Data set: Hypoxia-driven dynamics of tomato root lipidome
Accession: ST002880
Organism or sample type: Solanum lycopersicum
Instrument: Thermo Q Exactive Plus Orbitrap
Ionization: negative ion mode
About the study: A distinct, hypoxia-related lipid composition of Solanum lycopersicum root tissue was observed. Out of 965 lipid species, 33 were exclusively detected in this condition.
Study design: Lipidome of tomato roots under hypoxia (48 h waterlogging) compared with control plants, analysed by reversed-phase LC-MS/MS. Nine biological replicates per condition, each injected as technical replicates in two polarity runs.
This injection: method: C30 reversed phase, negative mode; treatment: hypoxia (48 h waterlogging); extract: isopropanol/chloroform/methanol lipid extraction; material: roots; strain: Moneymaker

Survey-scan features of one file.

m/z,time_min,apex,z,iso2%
112.9805,38.08,3.2e5,-,-
138.0185,38.14,4.5e5,-,-
112.9458,38.19,3.0e5,-,-
112.9975,38.22,6.8e4,-,-
112.9466,38.27,1.1e5,-,-
100.9322,38.32,4.8e5,-,-
112.9810,38.32,3.6e5,-,-
496.1890,38.32,8.1e4,-,-
187.9411,38.35,1.4e5,-,-
238.9320,38.38,4.7e5,-,-
204.9398,38.38,3.8e5,-,-
202.9391,38.38,3.2e5,-,-
249.9780,38.38,2.9e5,-,-
112.9446,38.38,2.8e5,-,-
201.9402,38.38,2.5e5,-,-
206.9419,38.38,1.7e5,-,-
200.9395,38.38,1.6e5,-,-
583.1367,38.38,1.4e5,-,-
178.8875,38.38,8.3e4,-,-
303.9136,38.38,5.9e4,-,-
112.9930,38.38,5.3e4,-,-
235.9308,38.40,3.8e5,-,-
232.9298,38.40,3.8e5,-,-
114.9327,38.40,3.8e5,-,-
198.9411,38.40,2.8e5,-,-
114.9884,38.40,2.7e5,-,-
452.9229,38.40,2.4e5,-,-
196.9463,38.40,1.9e5,-,-
203.9403,38.40,1.4e5,-,-
127.0364,38.40,1.3e5,-,-
520.9100,38.40,1.2e5,-,-
130.9565,38.40,8.7e4,-,-
157.0109,38.40,7.4e4,-,-
118.9313,38.40,5.0e4,-,-
133.9223,38.43,4.7e5,-,-
117.9177,38.43,3.6e5,-,-
149.9356,38.43,3.2e5,-,-
195.9915,38.43,2.8e5,-,-
260.9163,38.43,2.5e5,-,-
157.8999,38.43,2.2e5,-,-
328.9039,38.43,1.2e5,-,-
329.9015,38.43,1.2e5,-,-
115.9145,38.43,8.3e4,-,-
179.0553,38.43,6.9e4,-,-
397.8890,38.43,6.6e4,-,-
261.9141,38.46,3.0e5,-,-
158.8920,38.46,2.1e5,-,-
280.8984,38.46,1.6e5,-,-
226.9626,38.46,6.5e4,-,-
159.9818,38.46,6.2e4,-,-
176.8868,38.46,5.3e4,-,-
188.8870,38.49,4.8e5,-,-
187.8880,38.49,4.8e5,-,-
156.8938,38.49,3.9e5,-,-
159.8929,38.49,3.5e5,-,-
186.8873,38.49,3.5e5,-,-
228.9054,38.49,3.4e5,-,-
312.8364,38.49,3.3e5,-,-
192.8897,38.49,3.2e5,-,-
164.8945,38.49,2.7e5,-,-
161.8930,38.49,2.2e5,-,-
125.9276,38.49,1.9e5,-,-
116.9679,38.49,1.6e5,-,-
161.9175,38.49,1.5e5,-,-
115.9405,38.49,1.4e5,-,-
328.8102,38.49,1.3e5,-,-
144.9782,38.49,1.1e5,-,-
146.8974,38.49,8.9e4,-,-
194.8826,38.49,8.6e4,-,-
161.8846,38.49,8.0e4,-,-
159.0389,38.49,7.7e4,-,-
144.8966,38.49,7.6e4,-,-
140.8988,38.49,7.2e4,-,-
143.8978,38.49,6.6e4,-,-
116.9329,38.49,5.6e4,-,-
417.8759,38.51,4.5e5,1,-
242.9057,38.51,4.5e5,-,-
184.8890,38.51,4.3e5,-,-
335.8561,38.51,4.1e5,-,-
332.8550,38.51,3.4e5,-,-
235.0848,38.51,2.8e5,-,-
134.9206,38.51,2.8e5,-,-
144.0655,38.51,2.8e5,-,-
228.8535,38.51,2.7e5,-,-
118.9351,38.51,2.5e5,-,-
176.9124,38.51,1.6e5,-,-
275.8957,38.51,1.6e5,-,-
244.8228,38.51,1.4e5,-,-
116.9306,38.51,1.3e5,-,-
240.8250,38.51,1.3e5,-,-
160.9901,38.51,1.2e5,-,-
237.0804,38.51,1.2e5,-,-
243.8240,38.51,1.2e5,-,-
150.8885,38.51,1.1e5,-,-
222.0304,38.51,1.0e5,-,-
299.7763,38.51,9.1e4,-,-
158.9816,38.51,9.0e4,-,-
132.9276,38.51,7.7e4,-,-
116.8874,38.51,7.7e4,-,-
245.8239,38.51,7.4e4,-,-
243.9058,38.51,7.0e4,-,-
260.8436,38.51,6.5e4,-,-
132.9148,38.51,6.3e4,-,-
248.8258,38.51,5.6e4,-,-
212.8491,38.51,5.1e4,-,-
115.9149,38.54,2.0e5,-,-
148.9379,38.54,1.9e5,-,-
193.0378,38.54,1.9e5,-,-
246.8236,38.54,1.7e5,-,-
116.8858,38.54,1.6e5,-,-
106.9171,38.54,1.5e5,-,-
193.0274,38.54,1.1e5,-,-
158.9677,38.54,9.0e4,-,-
242.8233,38.54,7.8e4,-,-
229.9369,38.54,7.5e4,-,-
158.9088,38.54,7.4e4,-,-
229.8537,38.54,7.3e4,-,-
159.8838,38.54,6.8e4,-,-
132.8722,38.54,6.8e4,-,-
306.9066,38.54,6.6e4,-,-
295.0065,38.54,6.2e4,-,-
132.9715,38.54,5.9e4,-,-
240.9113,38.54,5.0e4,-,-
160.8917,38.57,3.6e5,-,-
236.0826,38.57,3.0e5,1,-
189.8882,38.57,2.8e5,-,-
158.8922,38.57,2.0e5,-,-
115.9227,38.57,1.5e5,-,-
116.9689,38.57,1.3e5,-,-
155.8860,38.57,6.6e4,-,-
142.8971,38.57,5.2e4,-,-
179.9830,38.57,5.1e4,-,-
195.0328,38.59,9.2e4,-,-
158.8850,38.59,5.9e4,-,-
117.9237,38.62,2.4e5,-,-
196.8847,38.62,5.5e4,-,-
198.8847,38.62,5.0e4,-,-
115.8785,38.64,1.9e5,-,-
115.9152,38.64,1.9e5,-,-
362.8756,38.64,1.2e5,1,-
115.0387,38.64,1.1e5,-,-
199.8825,38.67,6.9e4,-,-
132.9268,38.67,6.7e4,-,-
390.8705,38.67,5.4e4,-,-
191.8830,38.70,6.4e4,-,-
193.9307,38.72,1.3e5,-,-
103.9299,38.72,6.1e4,-,-
131.0338,38.75,4.8e5,-,-
117.0180,38.75,4.5e5,-,-
116.0340,38.75,1.9e5,-,-
101.9400,38.75,1.5e5,-,-
112.9978,38.75,1.3e5,-,-
188.1002,38.75,9.6e4,-,-
102.0183,38.75,8.1e4,-,-
174.0843,38.75,7.7e4,-,-
247.1185,38.75,6.9e4,-,-
105.0179,38.75,6.7e4,-,-
114.0183,38.75,5.5e4,-,-
130.9277,38.86,4.1e5,-,-
144.8652,38.96,1.1e5,-,-
203.8831,38.96,6.2e4,-,-
116.9237,38.99,1.3e5,-,-
132.9273,38.99,5.5e4,-,-
144.9174,39.02,1.2e5,-,-
130.9277,39.07,4.0e5,-,-
158.9675,39.07,5.4e4,-,-
115.9150,39.12,1.4e5,-,-
144.9280,39.15,1.0e5,-,-
158.9815,39.17,5.2e4,-,-
144.9294,39.23,1.0e5,-,-
135.8936,39.25,1.3e5,-,-
193.9307,39.25,1.0e5,-,-
144.9174,39.28,1.3e5,-,-
116.9237,39.28,1.2e5,-,-
178.9481,39.31,6.0e4,-,-
193.9307,39.44,1.0e5,-,-
132.9269,39.44,5.3e4,-,-
115.9607,39.47,1.4e5,-,-
115.9151,39.49,1.6e5,-,-
144.9172,39.49,1.1e5,-,-
158.9676,39.49,6.0e4,-,-
101.9399,39.52,1.1e5,-,-
116.9235,39.57,1.0e5,-,-
112.9977,39.63,5.1e4,-,-
101.9400,39.68,1.3e5,-,-
158.9813,39.68,5.5e4,-,-
201.1126,39.73,2.1e5,-,-
322.8869,39.73,6.2e4,-,-
247.1185,39.73,6.2e4,-,-
144.9284,39.76,1.1e5,-,-
144.9800,39.76,8.3e4,-,-
144.8669,39.76,7.7e4,-,-
116.9690,39.76,7.1e4,-,-
132.9271,39.76,6.0e4,-,-
115.9606,39.78,1.3e5,-,-
115.8789,39.83,1.4e5,-,-
116.8861,39.83,7.2e4,-,-
134.9206,39.86,2.4e5,-,-
115.9154,39.91,1.5e5,-,-
116.9237,39.94,9.5e4,-,-
